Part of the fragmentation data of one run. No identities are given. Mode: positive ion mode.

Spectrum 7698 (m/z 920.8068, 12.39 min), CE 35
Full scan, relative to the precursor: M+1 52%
mz:163.1121 ab:3 / mz:165.0914 ab:100 / mz:166.0945 ab:3 / mz:205.1228 ab:4 / mz:429.3739 ab:64 / mz:430.3774 ab:5 / mz:447.3839 ab:4

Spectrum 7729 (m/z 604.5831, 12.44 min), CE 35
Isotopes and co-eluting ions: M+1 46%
mz:177.1281 ab:1 / mz:263.1647 ab:1 / mz:264.2690 ab:1 / mz:604.5833 ab:100

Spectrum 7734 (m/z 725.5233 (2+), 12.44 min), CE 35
mz:125.5719 ab:7 / mz:128.5347 ab:8 / mz:133.0862 ab:49 / mz:173.4563 ab:100 / mz:173.4657 ab:54 / mz:177.1124 ab:29 / mz:193.7427 ab:9 / mz:221.1396 ab:10 / mz:231.5467 ab:11 / mz:238.6250 ab:10 / mz:478.9282 ab:11 / mz:581.2921 ab:12 / mz:780.6155 ab:13 / mz:928.7531 ab:11 / mz:942.8839 ab:11 / mz:1112.8573 ab:11

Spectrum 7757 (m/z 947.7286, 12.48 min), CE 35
mz:102.9513 ab:9 / mz:104.9389 ab:8 / mz:109.9446 ab:10 / mz:130.0120 ab:12 / mz:142.0878 ab:13 / mz:164.9767 ab:13 / mz:375.3915 ab:16 / mz:436.8058 ab:15 / mz:446.0337 ab:18 / mz:619.3531 ab:19 / mz:879.7439 ab:100 / mz:883.8367 ab:30

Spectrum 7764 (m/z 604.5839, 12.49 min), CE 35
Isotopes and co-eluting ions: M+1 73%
mz:76.2349 ab:15 / mz:78.2917 ab:14 / mz:103.3795 ab:15 / mz:122.2199 ab:17 / mz:127.3586 ab:16 / mz:147.3455 ab:18 / mz:147.3537 ab:57 / mz:147.3650 ab:41 / mz:147.3743 ab:26 / mz:147.3834 ab:14 / mz:173.4630 ab:100

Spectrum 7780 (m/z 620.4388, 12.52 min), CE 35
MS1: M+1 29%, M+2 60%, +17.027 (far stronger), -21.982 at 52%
mz:89.0598 ab:100 / mz:89.9544 ab:26 / mz:110.8635 ab:29 / mz:111.1186 ab:31 / mz:121.0650 ab:30 / mz:133.0863 ab:68 / mz:147.0808 ab:37 / mz:166.8019 ab:27 / mz:177.1132 ab:38 / mz:233.1905 ab:65 / mz:277.2166 ab:64 / mz:603.4137 ab:85 / mz:615.0292 ab:31 / mz:620.4414 ab:78

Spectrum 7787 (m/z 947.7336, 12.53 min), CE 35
mz:98.9196 ab:23 / mz:134.0373 ab:30 / mz:156.8944 ab:43 / mz:176.1658 ab:37 / mz:187.2387 ab:40 / mz:254.8959 ab:41 / mz:303.7008 ab:37 / mz:389.8972 ab:46 / mz:403.7047 ab:40 / mz:434.7163 ab:47 / mz:474.0576 ab:43 / mz:681.6690 ab:45 / mz:879.7383 ab:100 / mz:883.8334 ab:88

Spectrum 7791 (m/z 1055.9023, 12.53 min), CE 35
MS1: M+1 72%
mz:177.0913 ab:7 / mz:215.0343 ab:9 / mz:263.0707 ab:14 / mz:271.0970 ab:39 / mz:319.1335 ab:37 / mz:337.1443 ab:23 / mz:347.1291 ab:14 / mz:365.1400 ab:38 / mz:375.1970 ab:41 / mz:393.2079 ab:17 / mz:403.1919 ab:15 / mz:421.2026 ab:100 / mz:431.2596 ab:20 / mz:449.2699 ab:10 / mz:477.2652 ab:71 / mz:533.3274 ab:49 / mz:757.6147 ab:13 / mz:785.6093 ab:81

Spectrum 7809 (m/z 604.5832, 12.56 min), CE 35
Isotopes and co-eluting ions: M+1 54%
mz:173.4587 ab:2 / mz:604.5824 ab:100

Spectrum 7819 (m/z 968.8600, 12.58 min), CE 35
mz:110.0917 ab:33 / mz:152.9937 ab:45 / mz:154.8770 ab:47 / mz:157.0163 ab:52 / mz:239.0589 ab:63 / mz:335.7469 ab:69 / mz:339.3007 ab:71 / mz:397.0490 ab:61 / mz:409.6925 ab:62 / mz:760.7227 ab:58 / mz:968.8612 ab:100

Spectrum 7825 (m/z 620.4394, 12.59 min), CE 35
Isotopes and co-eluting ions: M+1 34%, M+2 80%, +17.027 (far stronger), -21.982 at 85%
mz:87.0441 ab:30 / mz:89.0597 ab:100 / mz:91.0717 ab:25 / mz:110.1035 ab:26 / mz:133.0860 ab:87 / mz:178.7873 ab:26 / mz:227.2017 ab:37 / mz:261.8553 ab:31 / mz:277.2163 ab:62 / mz:343.9543 ab:28 / mz:362.3611 ab:30 / mz:415.9283 ab:29 / mz:541.2472 ab:30 / mz:567.0361 ab:33 / mz:603.4145 ab:95 / mz:620.4413 ab:97

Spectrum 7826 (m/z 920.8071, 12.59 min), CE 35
mz:95.0857 ab:3 / mz:109.1013 ab:3 / mz:133.0861 ab:2 / mz:165.0914 ab:100 / mz:205.1229 ab:4 / mz:429.3742 ab:52 / mz:430.3779 ab:3 / mz:447.3851 ab:3

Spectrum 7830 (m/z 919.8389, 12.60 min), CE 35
mz:115.0569 ab:3 / mz:127.1488 ab:3 / mz:154.9808 ab:4 / mz:165.0913 ab:100 / mz:205.1230 ab:5 / mz:331.0397 ab:4 / mz:340.2792 ab:5 / mz:429.3743 ab:52 / mz:473.4875 ab:4

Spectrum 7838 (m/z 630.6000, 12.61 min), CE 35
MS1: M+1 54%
mz:89.0597 ab:3 / mz:121.8866 ab:1 / mz:125.1577 ab:1 / mz:133.0860 ab:2 / mz:264.2697 ab:1 / mz:315.1551 ab:1 / mz:543.6938 ab:1 / mz:630.5988 ab:100

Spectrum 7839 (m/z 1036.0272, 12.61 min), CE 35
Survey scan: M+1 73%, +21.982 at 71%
mz:107.9188 ab:39 / mz:109.1010 ab:57 / mz:121.1012 ab:52 / mz:134.1473 ab:44 / mz:135.1170 ab:51 / mz:263.7254 ab:68 / mz:282.8742 ab:65 / mz:385.9034 ab:76 / mz:404.1931 ab:77 / mz:420.0040 ab:69 / mz:527.5251 ab:77 / mz:533.5258 ab:88 / mz:570.4606 ab:64 / mz:706.5685 ab:100 / mz:733.3568 ab:82

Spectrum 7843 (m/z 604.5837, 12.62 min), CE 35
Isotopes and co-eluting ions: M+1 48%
mz:604.4671 ab:1 / mz:604.5827 ab:100 / mz:604.6988 ab:1

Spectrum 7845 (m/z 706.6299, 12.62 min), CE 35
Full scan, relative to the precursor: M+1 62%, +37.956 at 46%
mz:90.0714 ab:1 / mz:110.1126 ab:1 / mz:210.0924 ab:1 / mz:239.7935 ab:1 / mz:560.9478 ab:1 / mz:564.9913 ab:1 / mz:599.7452 ab:1 / mz:706.6309 ab:100

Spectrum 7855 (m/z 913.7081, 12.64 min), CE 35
mz:102.0261 ab:14 / mz:127.0133 ab:16 / mz:129.8921 ab:17 / mz:148.8501 ab:18 / mz:167.8016 ab:21 / mz:224.8841 ab:21 / mz:258.7509 ab:20 / mz:265.2729 ab:20 / mz:274.7830 ab:19 / mz:456.1884 ab:20 / mz:470.3718 ab:26 / mz:478.3087 ab:22 / mz:485.3405 ab:100 / mz:495.6739 ab:24 / mz:684.8195 ab:25 / mz:913.7209 ab:80

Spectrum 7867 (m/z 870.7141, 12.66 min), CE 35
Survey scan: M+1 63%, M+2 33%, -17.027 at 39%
mz:95.0856 ab:98 / mz:107.0857 ab:44 / mz:109.1015 ab:75 / mz:119.0858 ab:49 / mz:121.1014 ab:80 / mz:133.1012 ab:100 / mz:135.1171 ab:90 / mz:149.1324 ab:97 / mz:187.0755 ab:100 / mz:207.7584 ab:67 / mz:481.4021 ab:83 / mz:613.0754 ab:71 / mz:634.6963 ab:70 / mz:803.6378 ab:75 / mz:813.6613 ab:86 / mz:823.3918 ab:81

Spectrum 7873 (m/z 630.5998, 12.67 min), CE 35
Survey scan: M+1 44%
mz:89.0599 ab:3 / mz:133.0862 ab:5 / mz:238.0452 ab:1 / mz:262.2424 ab:1 / mz:521.6519 ab:1 / mz:630.5991 ab:100

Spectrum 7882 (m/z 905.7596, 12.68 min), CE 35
mz:133.0859 ab:32 / mz:161.0962 ab:64 / mz:164.9413 ab:19 / mz:169.8939 ab:22 / mz:181.0346 ab:22 / mz:197.9515 ab:25 / mz:201.8075 ab:20 / mz:212.7597 ab:21 / mz:276.9731 ab:24 / mz:337.7665 ab:25 / mz:484.7629 ab:23 / mz:607.7973 ab:25 / mz:729.5153 ab:27 / mz:773.0228 ab:26 / mz:832.7565 ab:25 / mz:888.6732 ab:44 / mz:905.7590 ab:100

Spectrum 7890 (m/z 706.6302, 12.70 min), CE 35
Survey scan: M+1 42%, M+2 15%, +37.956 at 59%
mz:108.0872 ab:1 / mz:113.0295 ab:1 / mz:135.1580 ab:1 / mz:175.7934 ab:1 / mz:217.0468 ab:1 / mz:253.2768 ab:1 / mz:538.9569 ab:1 / mz:636.2455 ab:1 / mz:686.8306 ab:1 / mz:706.6306 ab:100

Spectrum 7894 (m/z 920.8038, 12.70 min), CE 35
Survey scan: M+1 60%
mz:133.0862 ab:2 / mz:137.0964 ab:2 / mz:165.0913 ab:100 / mz:166.0950 ab:2 / mz:205.1226 ab:4 / mz:429.3738 ab:55 / mz:430.3773 ab:3 / mz:447.3842 ab:4

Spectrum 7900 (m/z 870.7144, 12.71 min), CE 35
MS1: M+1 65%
mz:95.0854 ab:100 / mz:96.0573 ab:52 / mz:105.8834 ab:48 / mz:109.1015 ab:69 / mz:125.0448 ab:64 / mz:129.1297 ab:58 / mz:150.0959 ab:71 / mz:171.0871 ab:80 / mz:278.2148 ab:90 / mz:441.8385 ab:92

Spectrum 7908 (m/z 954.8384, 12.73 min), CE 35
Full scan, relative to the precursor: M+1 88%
mz:97.9897 ab:32 / mz:107.8922 ab:41 / mz:119.0300 ab:48 / mz:127.0634 ab:43 / mz:174.0143 ab:62 / mz:208.8407 ab:64 / mz:211.7552 ab:55 / mz:246.1277 ab:65 / mz:288.9295 ab:69 / mz:343.3022 ab:69 / mz:371.4464 ab:64 / mz:376.8159 ab:56 / mz:378.2361 ab:62 / mz:454.9196 ab:62 / mz:479.0558 ab:62 / mz:607.5671 ab:100 / mz:750.7441 ab:75

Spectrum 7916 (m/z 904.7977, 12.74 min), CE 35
mz:133.0861 ab:12 / mz:161.0963 ab:100 / mz:175.1123 ab:4 / mz:177.1129 ab:5 / mz:203.1070 ab:49 / mz:217.1593 ab:22 / mz:235.1697 ab:5 / mz:259.1697 ab:7 / mz:401.0932 ab:4 / mz:406.6513 ab:4 / mz:411.8378 ab:4 / mz:423.2194 ab:4 / mz:529.4630 ab:33 / mz:535.6757 ab:4 / mz:545.4579 ab:7 / mz:589.8548 ab:4 / mz:605.5490 ab:8 / mz:887.6707 ab:7

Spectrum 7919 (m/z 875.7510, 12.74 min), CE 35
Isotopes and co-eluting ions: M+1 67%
mz:137.0964 ab:3 / mz:163.1122 ab:3 / mz:165.0914 ab:100 / mz:177.0914 ab:2 / mz:205.1229 ab:4 / mz:429.3741 ab:44 / mz:447.3847 ab:4

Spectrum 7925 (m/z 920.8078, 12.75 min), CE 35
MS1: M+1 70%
mz:163.1121 ab:3 / mz:165.0914 ab:100 / mz:205.1228 ab:4 / mz:429.3739 ab:59 / mz:430.3773 ab:3 / mz:447.3847 ab:5

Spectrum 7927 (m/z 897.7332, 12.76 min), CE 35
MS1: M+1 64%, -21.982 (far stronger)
mz:203.0681 ab:4 / mz:451.3563 ab:10 / mz:469.3665 ab:100 / mz:897.7325 ab:5

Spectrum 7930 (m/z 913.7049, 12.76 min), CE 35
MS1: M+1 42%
mz:119.1457 ab:6 / mz:145.0068 ab:6 / mz:152.9664 ab:6 / mz:262.2533 ab:14 / mz:264.2697 ab:10 / mz:331.2767 ab:10 / mz:485.3409 ab:100 / mz:549.3427 ab:10 / mz:779.8854 ab:13 / mz:913.7159 ab:23

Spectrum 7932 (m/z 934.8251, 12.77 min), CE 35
mz:165.0913 ab:100 / mz:166.2084 ab:3 / mz:179.1069 ab:3 / mz:187.1122 ab:3 / mz:205.1233 ab:4 / mz:230.0126 ab:3 / mz:358.2543 ab:3 / mz:376.9318 ab:3 / mz:429.3748 ab:72 / mz:430.3768 ab:6 / mz:443.3532 ab:6 / mz:447.3855 ab:8 / mz:470.9917 ab:3 / mz:487.5011 ab:4 / mz:488.5052 ab:6 / mz:506.5142 ab:6 / mz:543.0721 ab:4

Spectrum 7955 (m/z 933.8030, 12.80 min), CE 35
mz:156.9327 ab:7 / mz:165.0912 ab:80 / mz:205.1226 ab:12 / mz:208.2637 ab:9 / mz:263.3059 ab:8 / mz:287.3023 ab:9 / mz:287.8062 ab:9 / mz:307.0149 ab:8 / mz:424.4464 ab:10 / mz:429.3736 ab:25 / mz:460.3641 ab:17 / mz:463.9798 ab:9 / mz:487.5001 ab:100 / mz:505.5108 ab:73 / mz:564.5591 ab:8 / mz:605.1571 ab:10 / mz:646.7025 ab:10 / mz:912.0074 ab:9

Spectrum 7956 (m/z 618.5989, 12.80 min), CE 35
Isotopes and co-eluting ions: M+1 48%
mz:81.0161 ab:2 / mz:101.8723 ab:2 / mz:111.0095 ab:2 / mz:268.1397 ab:1 / mz:318.9979 ab:2 / mz:371.9875 ab:2 / mz:605.4838 ab:2 / mz:618.5989 ab:100

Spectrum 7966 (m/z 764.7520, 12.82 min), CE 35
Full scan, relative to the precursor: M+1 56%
mz:91.9855 ab:26 / mz:97.1013 ab:37 / mz:134.9086 ab:42 / mz:152.0351 ab:45 / mz:172.8040 ab:54 / mz:173.0758 ab:45 / mz:201.9635 ab:48 / mz:203.8423 ab:47 / mz:354.2240 ab:64 / mz:374.8867 ab:77 / mz:433.0866 ab:72 / mz:507.4771 ab:100 / mz:755.7816 ab:61

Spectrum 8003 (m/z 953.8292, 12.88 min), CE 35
mz:99.9272 ab:64 / mz:99.9966 ab:62 / mz:126.8277 ab:72 / mz:133.0861 ab:90 / mz:207.8859 ab:97 / mz:232.9564 ab:85 / mz:285.8389 ab:100 / mz:299.9453 ab:99 / mz:349.6547 ab:90 / mz:448.8048 ab:96 / mz:660.9801 ab:97

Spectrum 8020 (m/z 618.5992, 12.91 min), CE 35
mz:89.0600 ab:1 / mz:149.8675 ab:1 / mz:173.0161 ab:1 / mz:207.2636 ab:1 / mz:224.2585 ab:1 / mz:256.9214 ab:1 / mz:322.2468 ab:1 / mz:484.0858 ab:1 / mz:543.4736 ab:1 / mz:598.5421 ab:1 / mz:618.5987 ab:100

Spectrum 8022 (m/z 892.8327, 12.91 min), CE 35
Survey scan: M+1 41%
mz:93.8956 ab:30 / mz:95.0854 ab:36 / mz:105.8886 ab:42 / mz:131.1748 ab:45 / mz:133.0861 ab:52 / mz:174.0195 ab:57 / mz:180.2321 ab:59 / mz:268.1676 ab:53 / mz:276.1011 ab:65 / mz:286.7487 ab:63 / mz:289.2877 ab:50 / mz:300.9387 ab:73 / mz:315.2872 ab:74 / mz:368.0293 ab:75 / mz:374.9066 ab:62 / mz:472.1555 ab:60 / mz:756.9219 ab:67 / mz:892.8282 ab:100

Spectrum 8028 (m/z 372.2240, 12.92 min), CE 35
mz:73.9143 ab:50 / mz:88.1207 ab:51 / mz:89.0597 ab:100 / mz:102.0946 ab:52 / mz:106.0652 ab:99 / mz:133.0863 ab:83 / mz:135.1286 ab:54 / mz:153.1699 ab:56 / mz:168.1848 ab:53 / mz:202.1389 ab:51 / mz:229.0024 ab:62 / mz:266.9016 ab:52 / mz:273.1831 ab:55

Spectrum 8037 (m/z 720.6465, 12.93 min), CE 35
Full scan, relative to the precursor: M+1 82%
mz:84.8805 ab:1 / mz:113.8522 ab:1 / mz:121.0915 ab:1 / mz:204.1018 ab:1 / mz:278.0139 ab:1 / mz:400.2315 ab:1 / mz:405.8148 ab:1 / mz:702.0622 ab:1 / mz:720.6459 ab:100

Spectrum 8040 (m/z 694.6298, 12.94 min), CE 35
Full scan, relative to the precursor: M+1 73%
mz:87.0683 ab:1 / mz:116.9102 ab:1 / mz:149.0841 ab:1 / mz:185.0140 ab:1 / mz:325.2672 ab:1 / mz:420.8498 ab:1 / mz:527.2186 ab:1 / mz:611.0604 ab:1 / mz:694.6301 ab:100

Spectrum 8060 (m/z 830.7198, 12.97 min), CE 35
mz:97.9024 ab:3 / mz:119.0919 ab:6 / mz:135.0806 ab:23 / mz:135.9682 ab:5 / mz:165.0909 ab:7 / mz:173.8951 ab:6 / mz:175.1121 ab:13 / mz:183.8109 ab:5 / mz:184.1243 ab:5 / mz:272.8392 ab:6 / mz:335.2309 ab:6 / mz:400.3716 ab:17 / mz:615.1483 ab:7 / mz:768.4391 ab:7 / mz:830.7160 ab:100

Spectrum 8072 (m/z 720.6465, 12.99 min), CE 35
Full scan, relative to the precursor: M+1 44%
mz:234.0418 ab:1 / mz:372.4050 ab:1 / mz:479.5802 ab:1 / mz:597.7926 ab:1 / mz:720.6461 ab:100

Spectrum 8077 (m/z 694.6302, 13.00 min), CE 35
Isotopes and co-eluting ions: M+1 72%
mz:177.1872 ab:1 / mz:193.1795 ab:1 / mz:222.1095 ab:1 / mz:265.7702 ab:1 / mz:364.1442 ab:1 / mz:380.3397 ab:1 / mz:664.8635 ab:1 / mz:677.0767 ab:1 / mz:694.6302 ab:100

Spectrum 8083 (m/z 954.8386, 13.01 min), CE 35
mz:95.0858 ab:41 / mz:96.1070 ab:58 / mz:103.0309 ab:49 / mz:104.9891 ab:49 / mz:108.0626 ab:46 / mz:118.8614 ab:55 / mz:138.8876 ab:63 / mz:146.1821 ab:67 / mz:149.8705 ab:67 / mz:151.0836 ab:72 / mz:245.1964 ab:96 / mz:266.9549 ab:82 / mz:280.0847 ab:98 / mz:286.7448 ab:78 / mz:517.1718 ab:98 / mz:802.7048 ab:97 / mz:885.0032 ab:100

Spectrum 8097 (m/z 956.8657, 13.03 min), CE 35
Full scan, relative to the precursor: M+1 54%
mz:96.8710 ab:31 / mz:104.8761 ab:33 / mz:106.9349 ab:35 / mz:118.9099 ab:51 / mz:250.0064 ab:68 / mz:403.9542 ab:56 / mz:791.9277 ab:70 / mz:916.6819 ab:67 / mz:956.8712 ab:100

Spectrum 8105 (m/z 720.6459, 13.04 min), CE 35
mz:93.9125 ab:2 / mz:95.9344 ab:2 / mz:119.0307 ab:2 / mz:421.5096 ab:2 / mz:720.6463 ab:100

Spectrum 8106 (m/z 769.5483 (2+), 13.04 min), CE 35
mz:133.0861 ab:47 / mz:147.3441 ab:17 / mz:147.3550 ab:32 / mz:147.3643 ab:26 / mz:147.3736 ab:23 / mz:162.2524 ab:13 / mz:173.4595 ab:100 / mz:177.1125 ab:21 / mz:184.7602 ab:13 / mz:221.1396 ab:17 / mz:226.5845 ab:15 / mz:229.0602 ab:13 / mz:553.4772 ab:14 / mz:661.3660 ab:16 / mz:677.9170 ab:17 / mz:771.0532 ab:19 / mz:982.9122 ab:14 / mz:1090.4816 ab:14

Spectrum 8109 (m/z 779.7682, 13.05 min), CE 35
mz:89.0598 ab:59 / mz:118.9417 ab:57 / mz:118.9502 ab:61 / mz:119.0336 ab:61 / mz:128.1078 ab:64 / mz:238.7291 ab:88 / mz:270.1686 ab:82 / mz:285.8338 ab:91 / mz:753.0687 ab:100

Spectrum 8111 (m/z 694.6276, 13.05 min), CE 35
mz:123.1371 ab:3 / mz:317.0860 ab:3 / mz:319.9097 ab:3 / mz:511.2655 ab:3 / mz:694.6309 ab:100

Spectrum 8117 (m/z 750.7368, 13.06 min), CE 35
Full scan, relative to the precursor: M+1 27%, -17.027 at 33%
mz:97.1013 ab:50 / mz:103.0837 ab:45 / mz:106.9142 ab:50 / mz:109.1460 ab:47 / mz:120.9214 ab:57 / mz:121.1015 ab:62 / mz:149.1324 ab:86 / mz:190.8951 ab:67 / mz:230.9574 ab:64 / mz:512.9935 ab:75 / mz:552.2905 ab:79 / mz:593.6893 ab:79 / mz:638.0639 ab:82 / mz:709.3815 ab:100

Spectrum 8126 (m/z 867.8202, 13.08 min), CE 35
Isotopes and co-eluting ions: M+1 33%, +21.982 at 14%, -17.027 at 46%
mz:121.8814 ab:26 / mz:147.1515 ab:29 / mz:148.9091 ab:26 / mz:165.0916 ab:30 / mz:173.8684 ab:31 / mz:199.0767 ab:37 / mz:308.9436 ab:34 / mz:333.7588 ab:36 / mz:425.0514 ab:38 / mz:443.9964 ab:39 / mz:466.0917 ab:42 / mz:466.9077 ab:40 / mz:567.5283 ab:100 / mz:578.5236 ab:54 / mz:579.5245 ab:74 / mz:594.5473 ab:64 / mz:645.2878 ab:44 / mz:867.8162 ab:63

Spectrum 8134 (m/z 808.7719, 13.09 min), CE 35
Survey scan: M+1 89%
mz:93.9991 ab:28 / mz:121.0377 ab:42 / mz:189.2240 ab:53 / mz:293.2227 ab:55 / mz:336.2091 ab:63 / mz:464.8965 ab:84 / mz:523.5131 ab:100 / mz:629.6253 ab:71 / mz:681.8304 ab:57 / mz:736.5109 ab:81

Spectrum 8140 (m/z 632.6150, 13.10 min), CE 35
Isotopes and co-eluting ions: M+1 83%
mz:123.9545 ab:2 / mz:164.1209 ab:2 / mz:208.0513 ab:2 / mz:210.8778 ab:1 / mz:212.0289 ab:2 / mz:225.1708 ab:1 / mz:264.2687 ab:2 / mz:297.7664 ab:2 / mz:329.1652 ab:2 / mz:377.8664 ab:2 / mz:505.2587 ab:2 / mz:515.4336 ab:2 / mz:522.8650 ab:1 / mz:591.4196 ab:2 / mz:632.6149 ab:100

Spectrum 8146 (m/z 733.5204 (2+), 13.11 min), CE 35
mz:151.6161 ab:8 / mz:173.4542 ab:35 / mz:173.4638 ab:100 / mz:192.1593 ab:9 / mz:211.9893 ab:8 / mz:216.6098 ab:8 / mz:232.3089 ab:8 / mz:255.0149 ab:10 / mz:273.4302 ab:8 / mz:339.1459 ab:8 / mz:500.5154 ab:9 / mz:504.7123 ab:8 / mz:735.6483 ab:9 / mz:742.1185 ab:9 / mz:758.9579 ab:9 / mz:836.0128 ab:9 / mz:1248.0144 ab:10 / mz:1272.3895 ab:10

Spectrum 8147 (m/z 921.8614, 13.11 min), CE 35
mz:95.0857 ab:48 / mz:96.0419 ab:40 / mz:102.0899 ab:40 / mz:106.1400 ab:49 / mz:133.0854 ab:71 / mz:165.0912 ab:67 / mz:194.1309 ab:64 / mz:213.9880 ab:69 / mz:300.7499 ab:68 / mz:372.7080 ab:83 / mz:392.2027 ab:100 / mz:446.9426 ab:73 / mz:828.8314 ab:84 / mz:913.1752 ab:87

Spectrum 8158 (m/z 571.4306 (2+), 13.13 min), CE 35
mz:117.0911 ab:10 / mz:133.0861 ab:90 / mz:134.0894 ab:18 / mz:173.4552 ab:96 / mz:173.4651 ab:100 / mz:177.1127 ab:26 / mz:188.3396 ab:11 / mz:197.3743 ab:10 / mz:283.1759 ab:14 / mz:327.8268 ab:12 / mz:346.2089 ab:11 / mz:371.2298 ab:28 / mz:372.2321 ab:17 / mz:373.2339 ab:14 / mz:377.9284 ab:13 / mz:555.4381 ab:56 / mz:573.3640 ab:38 / mz:626.1158 ab:13

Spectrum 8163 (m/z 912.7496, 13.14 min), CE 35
mz:94.9007 ab:47 / mz:105.0535 ab:55 / mz:168.9238 ab:79 / mz:298.6728 ab:86 / mz:360.3357 ab:100

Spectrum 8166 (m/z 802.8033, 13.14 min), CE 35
mz:95.0855 ab:97 / mz:96.1187 ab:37 / mz:96.1220 ab:43 / mz:109.1010 ab:54 / mz:139.9021 ab:52 / mz:180.9509 ab:60 / mz:263.8222 ab:62 / mz:283.2628 ab:100 / mz:333.0532 ab:66 / mz:396.7815 ab:69 / mz:418.7961 ab:72 / mz:749.7532 ab:98

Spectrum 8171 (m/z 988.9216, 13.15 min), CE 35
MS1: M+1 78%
mz:104.1379 ab:30 / mz:105.0701 ab:63 / mz:107.0854 ab:59 / mz:109.1013 ab:100 / mz:119.0854 ab:45 / mz:121.1013 ab:100 / mz:123.1169 ab:66 / mz:126.9418 ab:36 / mz:149.1327 ab:63 / mz:161.1321 ab:48 / mz:185.0616 ab:46 / mz:189.1637 ab:63 / mz:259.8749 ab:49 / mz:290.0822 ab:53 / mz:293.1912 ab:50 / mz:715.9071 ab:56 / mz:768.1800 ab:50 / mz:831.8135 ab:50

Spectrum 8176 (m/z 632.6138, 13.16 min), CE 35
mz:265.2491 ab:4 / mz:270.7317 ab:4 / mz:321.0596 ab:4 / mz:450.2220 ab:4 / mz:547.4994 ab:4 / mz:589.2691 ab:5 / mz:632.6138 ab:100

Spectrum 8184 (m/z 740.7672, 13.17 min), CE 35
mz:86.9878 ab:4 / mz:87.8791 ab:5 / mz:106.8825 ab:5 / mz:121.9612 ab:9 / mz:150.1695 ab:8 / mz:158.1258 ab:9 / mz:199.7664 ab:9 / mz:240.2694 ab:21 / mz:266.2852 ab:15 / mz:266.8332 ab:10 / mz:275.8021 ab:9 / mz:409.8761 ab:9 / mz:422.8202 ab:11 / mz:495.4811 ab:13 / mz:518.6666 ab:11 / mz:740.7654 ab:100

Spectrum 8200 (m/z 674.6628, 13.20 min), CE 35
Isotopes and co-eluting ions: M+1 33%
mz:88.9417 ab:1 / mz:89.0598 ab:2 / mz:133.0861 ab:2 / mz:190.8948 ab:1 / mz:265.9091 ab:1 / mz:276.1443 ab:1 / mz:279.1674 ab:1 / mz:295.9700 ab:1 / mz:356.7242 ab:1 / mz:371.7936 ab:1 / mz:545.9214 ab:1 / mz:674.6617 ab:100

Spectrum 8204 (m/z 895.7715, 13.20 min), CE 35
mz:95.0856 ab:4 / mz:97.9584 ab:3 / mz:102.0124 ab:3 / mz:113.0560 ab:4 / mz:213.1599 ab:5 / mz:220.7728 ab:5 / mz:425.3168 ab:6 / mz:454.3531 ab:6 / mz:895.7742 ab:100

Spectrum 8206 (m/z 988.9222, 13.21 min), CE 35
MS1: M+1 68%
mz:105.0700 ab:41 / mz:119.0860 ab:41 / mz:121.1010 ab:83 / mz:123.1169 ab:50 / mz:128.0324 ab:40 / mz:135.1169 ab:53 / mz:149.1326 ab:100 / mz:300.0434 ab:59 / mz:402.1953 ab:60 / mz:436.8713 ab:62 / mz:575.5177 ab:68 / mz:707.2944 ab:58 / mz:714.2838 ab:57 / mz:801.9305 ab:76 / mz:875.9938 ab:67

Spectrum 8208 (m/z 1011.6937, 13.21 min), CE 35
mz:127.9918 ab:55 / mz:129.1207 ab:55 / mz:146.0323 ab:66 / mz:172.9645 ab:60 / mz:185.1300 ab:69 / mz:215.1390 ab:74 / mz:259.8154 ab:71 / mz:314.8286 ab:73 / mz:410.6617 ab:75 / mz:474.3173 ab:69 / mz:529.9028 ab:81 / mz:724.2278 ab:99 / mz:756.5530 ab:77 / mz:821.6653 ab:100 / mz:883.6078 ab:85

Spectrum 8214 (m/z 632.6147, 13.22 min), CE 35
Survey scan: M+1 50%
mz:158.1590 ab:1 / mz:185.1846 ab:1 / mz:357.7769 ab:1 / mz:502.9630 ab:1 / mz:504.7721 ab:1 / mz:549.6304 ab:1 / mz:599.3510 ab:1 / mz:632.6148 ab:100

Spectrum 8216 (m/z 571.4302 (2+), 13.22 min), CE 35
mz:133.0861 ab:52 / mz:134.0898 ab:12 / mz:173.4579 ab:100 / mz:173.4673 ab:18 / mz:177.1125 ab:25 / mz:221.1388 ab:12 / mz:283.1774 ab:12 / mz:372.2316 ab:11 / mz:373.2341 ab:13 / mz:387.6348 ab:9 / mz:394.0872 ab:10 / mz:437.4157 ab:10 / mz:445.8056 ab:9 / mz:455.3592 ab:10 / mz:511.7412 ab:10 / mz:555.4365 ab:30 / mz:573.3652 ab:23 / mz:732.4108 ab:11

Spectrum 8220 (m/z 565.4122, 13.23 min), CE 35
mz:128.0979 ab:34 / mz:152.9676 ab:40 / mz:191.0637 ab:28 / mz:281.2944 ab:34 / mz:282.2804 ab:83 / mz:310.3113 ab:100 / mz:363.2475 ab:31 / mz:537.4752 ab:29 / mz:545.3609 ab:29

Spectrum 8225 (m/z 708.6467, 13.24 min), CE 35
mz:87.0447 ab:1 / mz:89.0603 ab:1 / mz:133.0869 ab:2 / mz:138.0475 ab:1 / mz:138.0929 ab:1 / mz:191.8131 ab:1 / mz:227.2025 ab:2 / mz:277.2186 ab:1 / mz:327.0814 ab:6 / mz:383.1454 ab:11 / mz:439.2083 ab:14 / mz:495.2715 ab:33 / mz:551.3339 ab:16 / mz:562.3989 ab:1 / mz:607.3972 ab:14 / mz:633.6233 ab:1 / mz:663.4604 ab:28 / mz:708.6514 ab:100

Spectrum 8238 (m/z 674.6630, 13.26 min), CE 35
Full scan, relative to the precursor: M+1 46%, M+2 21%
mz:89.0597 ab:3 / mz:133.0860 ab:2 / mz:169.1459 ab:1 / mz:171.2031 ab:1 / mz:264.9417 ab:1 / mz:330.7981 ab:1 / mz:335.6663 ab:2 / mz:363.1757 ab:1 / mz:386.1803 ab:1 / mz:413.8882 ab:1 / mz:428.3262 ab:1 / mz:459.8726 ab:1 / mz:674.6613 ab:100

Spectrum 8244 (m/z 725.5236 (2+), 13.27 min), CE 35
mz:133.0860 ab:95 / mz:147.3491 ab:20 / mz:147.3584 ab:55 / mz:147.3677 ab:26 / mz:147.3786 ab:26 / mz:147.3867 ab:16 / mz:173.4576 ab:100 / mz:173.4667 ab:22 / mz:177.1125 ab:43 / mz:199.1258 ab:16 / mz:221.1392 ab:22 / mz:341.3419 ab:20 / mz:353.4264 ab:15 / mz:382.1411 ab:16 / mz:729.5492 ab:16 / mz:832.7552 ab:17 / mz:1110.3135 ab:17 / mz:1292.1625 ab:19

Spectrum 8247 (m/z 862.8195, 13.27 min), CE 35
mz:93.8899 ab:31 / mz:95.0856 ab:31 / mz:107.0131 ab:31 / mz:123.0148 ab:42 / mz:179.9551 ab:56 / mz:286.8662 ab:54 / mz:413.3054 ab:51 / mz:441.5111 ab:62 / mz:463.8675 ab:68 / mz:546.8838 ab:67 / mz:606.6216 ab:100 / mz:620.3944 ab:62 / mz:807.5555 ab:60

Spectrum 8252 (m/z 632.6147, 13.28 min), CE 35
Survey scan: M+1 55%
mz:86.1074 ab:1 / mz:99.9006 ab:1 / mz:105.9233 ab:1 / mz:229.0343 ab:1 / mz:264.2693 ab:3 / mz:269.8163 ab:1 / mz:271.9408 ab:1 / mz:432.1959 ab:1 / mz:565.2347 ab:1 / mz:628.8582 ab:1 / mz:632.6151 ab:100

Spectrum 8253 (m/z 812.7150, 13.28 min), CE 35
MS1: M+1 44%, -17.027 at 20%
mz:92.0027 ab:3 / mz:125.8660 ab:4 / mz:201.0554 ab:6 / mz:217.0502 ab:14 / mz:235.0606 ab:5 / mz:255.9453 ab:5 / mz:257.1177 ab:25 / mz:273.1128 ab:100 / mz:318.8290 ab:6 / mz:525.3955 ab:43 / mz:543.4052 ab:11

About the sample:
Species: Homo sapiens
MS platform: Obitrap ID-X Tribrid
Time: 219 days post-mortem
Clinical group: deceased body donor
Method: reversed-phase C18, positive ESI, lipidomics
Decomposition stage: Skeletonised
Material: tibial bone
Study: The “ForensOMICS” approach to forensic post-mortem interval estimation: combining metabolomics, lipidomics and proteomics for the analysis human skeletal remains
